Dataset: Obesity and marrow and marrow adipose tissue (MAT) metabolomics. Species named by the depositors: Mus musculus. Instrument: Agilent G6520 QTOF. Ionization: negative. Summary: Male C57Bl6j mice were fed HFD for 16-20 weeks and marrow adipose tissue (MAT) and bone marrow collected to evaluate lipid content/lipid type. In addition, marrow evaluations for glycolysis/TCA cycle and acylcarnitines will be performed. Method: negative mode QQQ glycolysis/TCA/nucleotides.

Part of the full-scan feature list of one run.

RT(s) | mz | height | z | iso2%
1005 | 646.095 | 4.3e3 | - | -
1006 | 995.108 | 7.7e3 | - | -
1007 | 682.052 | 1.3e4 | - | -
1007 | 1034.066 | 3.5e3 | - | -
1008 | 643.093 | 7.4e4 | - | -
1008 | 645.092 | 1.7e4 | - | -
1008 | 497.052 | 3.5e3 | 2 | -
1010 | 1033.065 | 6.3e3 | - | -
1011 | 974.133 | 5.9e3 | - | -
1012 | 719.006 | 1.3e4 | - | -
1013 | 486.062 | 6.9e3 | 2 | -
1015 | 975.133 | 3.8e3 | - | -
1016 | 973.131 | 1.2e4 | - | -
1016 | 1049.040 | 8.0e3 | - | -
1016 | 720.009 | 4.3e3 | - | -
1017 | 681.051 | 4.2e4 | - | -
1017 | 1012.088 | 6.1e3 | 1 | -
1017 | 662.073 | 5.6e3 | - | -
1018 | 651.087 | 6.2e3 | 2 | -
1019 | 292.087 | 5.8e4 | 1 | 2
1020 | 164.012 | 3.7e4 | 2 | -
1021 | 284.033 | 6.0e3 | - | -
1021 | 1050.043 | 3.6e3 | 1 | -
1022 | 291.085 | 5.0e5 | - | -
1022 | 1011.086 | 1.3e4 | - | -
1022 | 247.094 | 4.2e3 | - | -
1023 | 734.981 | 6.5e3 | - | -
1025 | 698.028 | 1.0e4 | - | -
1027 | 1027.062 | 1.0e4 | 1 | -
1028 | 329.032 | 5.3e5 | 1 | -
1028 | 494.050 | 1.6e4 | - | -
1029 | 989.108 | 2.4e4 | 1 | -
1029 | 699.026 | 5.6e3 | 1 | -
1030 | 659.070 | 1.8e5 | 1 | 7
1030 | 505.041 | 1.1e4 | 2 | -
1030 | 663.065 | 8.5e3 | - | -
1031 | 513.029 | 1.0e4 | 1 | -
1031 | 659.572 | 8.4e3 | - | -
1031 | 494.552 | 6.6e3 | - | -
1031 | 689.044 | 4.2e3 | 2 | -
1032 | 697.025 | 3.9e4 | - | -
1032 | 670.061 | 1.0e4 | 2 | -
1032 | 678.049 | 6.0e3 | 2 | -
1032 | 1065.015 | 4.7e3 | 1 | 29
1032 | 991.112 | 3.4e3 | - | -
1034 | 366.987 | 5.0e4 | 1 | -
1035 | 331.034 | 1.5e4 | - | -
1035 | 333.025 | 1.1e4 | - | -
1036 | 524.019 | 5.7e3 | 2 | -
1036 | 513.530 | 4.2e3 | - | -
1038 | 516.031 | 3.7e3 | 2 | -
1045 | 666.075 | 6.0e3 | - | -
1045 | 687.054 | 4.4e3 | 1 | -
1046 | 313.054 | 1.5e5 | 1 | 21
1046 | 335.036 | 1.9e4 | 1 | 21
1046 | 627.114 | 1.3e4 | 1 | 48
1046 | 649.096 | 5.1e3 | 1 | -
1046 | 156.023 | 3.6e3 | 2 | -
1047 | 344.006 | 1.6e4 | 1 | 4
1048 | 353.070 | 8.4e3 | 1 | -
1049 | 347.004 | 5.0e4 | 1 | 40
1049 | 117.019 | 1.2e4 | - | -
1049 | 353.000 | 8.6e3 | 1 | 46
1049 | 119.019 | 3.7e3 | - | -
1050 | 133.014 | 1.8e4 | 1 | -
1050 | 137.027 | 1.5e4 | - | -
1050 | 147.030 | 1.1e4 | 1 | -
1050 | 368.986 | 7.8e3 | 1 | 41
1050 | 384.959 | 6.8e3 | 1 | 59
1050 | 115.004 | 5.0e3 | - | -
1051 | 112.042 | 4.3e3 | - | -
1053 | 583.260 | 4.5e3 | 1 | 11
1057 | 172.831 | 6.0e3 | - | -
1061 | 247.041 | 3.9e3 | 1 | -
1064 | 254.982 | 3.3e3 | - | -
1068 | 248.973 | 5.0e4 | - | -
1071 | 261.008 | 4.5e3 | 1 | -
1073 | 463.305 | 3.6e3 | 1 | -
1074 | 118.942 | 4.3e3 | - | -
1074 | 265.044 | 3.5e3 | - | -
1075 | 291.084 | 1.3e4 | - | -
1075 | 216.911 | 4.9e3 | - | -
1075 | 134.915 | 4.2e3 | - | -
1088 | 254.981 | 7.1e3 | - | -
1090 | 172.831 | 6.6e3 | - | -
1100 | 165.019 | 5.5e4 | 1 | 1
1100 | 121.029 | 5.3e4 | 1 | -
1100 | 361.075 | 1.1e4 | - | -
1101 | 346.057 | 3.9e3 | - | -
1111 | 172.958 | 6.7e3 | - | -
1112 | 247.042 | 3.9e3 | - | -
1113 | 168.836 | 5.2e3 | - | -
1116 | 170.833 | 8.7e3 | - | -
1121 | 487.284 | 4.2e3 | 1 | -
1123 | 774.825 | 3.8e3 | 2 | -
1124 | 615.248 | 3.7e3 | 1 | 12
1128 | 174.828 | 3.3e3 | - | -
1144 | 232.925 | 7.9e3 | - | -
1148 | 154.933 | 4.8e3 | - | -
1150 | 176.937 | 3.3e3 | - | -
1151 | 216.929 | 6.5e3 | - | -
1153 | 174.948 | 8.0e3 | - | -
1153 | 234.916 | 4.6e3 | - | -
1160 | 232.923 | 9.8e3 | 1 | -
1160 | 286.913 | 5.2e3 | 1 | 48
1160 | 208.935 | 3.7e3 | - | -
1166 | 411.043 | 7.3e3 | 1 | 5
1166 | 351.024 | 7.0e3 | - | -
1167 | 351.028 | 7.0e3 | - | -
1167 | 427.016 | 4.3e3 | - | -
1179 | 313.066 | 4.5e4 | - | -
1185 | 643.114 | 2.1e4 | 1 | 14
1191 | 623.134 | 8.5e3 | 1 | -
1192 | 621.132 | 5.8e4 | - | -
1192 | 628.143 | 4.5e3 | - | -
1192 | 957.188 | 3.3e3 | 1 | -
1193 | 187.073 | 5.8e3 | 1 | -
1193 | 159.114 | 5.0e3 | - | -
1194 | 605.159 | 9.7e4 | - | -
1194 | 273.074 | 7.2e3 | - | -
1194 | 143.083 | 3.9e3 | - | -
1195 | 627.140 | 1.7e4 | - | -
1195 | 247.094 | 1.4e4 | - | -
1195 | 622.135 | 1.4e4 | - | -
1196 | 291.085 | 1.9e6 | 1 | 2
1197 | 606.161 | 2.4e4 | 1 | 6
1199 | 203.104 | 4.2e3 | - | -
1199 | 201.089 | 4.1e3 | - | -
1200 | 157.099 | 4.3e3 | - | -
1204 | 329.040 | 4.5e4 | 1 | -
1204 | 659.088 | 7.7e3 | 1 | -
1204 | 681.064 | 3.5e3 | 1 | 18
1205 | 314.069 | 6.5e3 | - | -
1205 | 335.048 | 5.7e3 | 1 | -
1205 | 366.991 | 4.1e3 | - | -
1209 | 766.838 | 8.9e3 | 2 | -
1211 | 208.935 | 4.1e3 | - | -
1212 | 232.925 | 1.0e4 | - | -
1213 | 286.913 | 6.2e3 | - | -
1213 | 487.283 | 3.3e3 | 1 | 57
1214 | 173.008 | 7.7e3 | 1 | -
1214 | 172.958 | 7.1e3 | - | -
1218 | 313.063 | 2.6e4 | 1 | -
1218 | 621.127 | 7.4e3 | 1 | 11
1218 | 605.156 | 5.3e3 | 1 | 13
1219 | 291.085 | 1.8e5 | 1 | 2
1219 | 329.035 | 3.2e4 | - | -
1219 | 351.017 | 1.0e4 | - | -
1219 | 643.109 | 5.7e3 | 1 | 13
1219 | 335.045 | 4.7e3 | - | -
1219 | 366.989 | 4.0e3 | 1 | 20
1225 | 294.995 | 7.1e3 | 1 | -
1236 | 521.061 | 3.6e3 | 1 | 7
1240 | 191.020 | 6.5e5 | 1 | 1
1240 | 111.009 | 6.7e4 | 1 | 1
1240 | 405.030 | 4.7e4 | 1 | 5
1240 | 421.004 | 2.1e4 | 1 | 10
1240 | 442.986 | 7.8e3 | 1 | 12
1240 | 427.012 | 7.4e3 | 1 | -
1240 | 147.030 | 6.3e3 | - | -
1240 | 213.002 | 5.1e3 | - | -
1240 | 87.009 | 3.8e3 | - | -
1240 | 391.034 | 3.4e3 | - | -
1246 | 173.009 | 1.4e4 | 1 | -
1246 | 85.030 | 4.9e3 | - | -
1247 | 129.019 | 2.2e4 | - | -
1288 | 128.035 | 3.4e3 | - | -
1289 | 232.925 | 1.3e4 | - | -
1289 | 172.958 | 8.5e3 | - | -
1289 | 286.913 | 7.3e3 | - | -
1289 | 208.935 | 5.0e3 | - | -
1289 | 154.946 | 3.4e3 | 1 | -
1289 | 487.285 | 3.3e3 | 1 | 61
1289 | 461.270 | 3.3e3 | 1 | 42
1290 | 288.910 | 3.5e3 | - | -
1319 | 343.996 | 7.4e3 | - | -
1415 | 128.035 | 3.3e3 | - | -
1434 | 255.234 | 6.6e3 | 1 | -
1434 | 283.265 | 5.7e3 | - | -
1517 | 191.020 | 7.6e3 | - | -
1522 | 329.031 | 4.1e3 | - | -
1527 | 191.020 | 1.2e4 | - | -
1527 | 291.085 | 6.2e3 | 1 | -
1539 | 59.014 | 4.6e3 | - | -
1565 | 59.014 | 4.4e3 | - | -
1574 | 172.958 | 1.1e4 | - | -
1576 | 232.925 | 1.6e4 | - | -
1583 | 292.893 | 3.9e3 | - | -
1584 | 286.913 | 8.6e3 | - | -
1584 | 288.910 | 4.0e3 | - | -
1584 | 154.947 | 3.6e3 | - | -
1584 | 336.900 | 3.4e3 | - | -
1592 | 59.014 | 3.5e3 | - | -
1633 | 487.284 | 4.3e3 | - | -
1642 | 207.070 | 3.7e3 | - | -
1652 | 461.270 | 3.4e3 | - | -
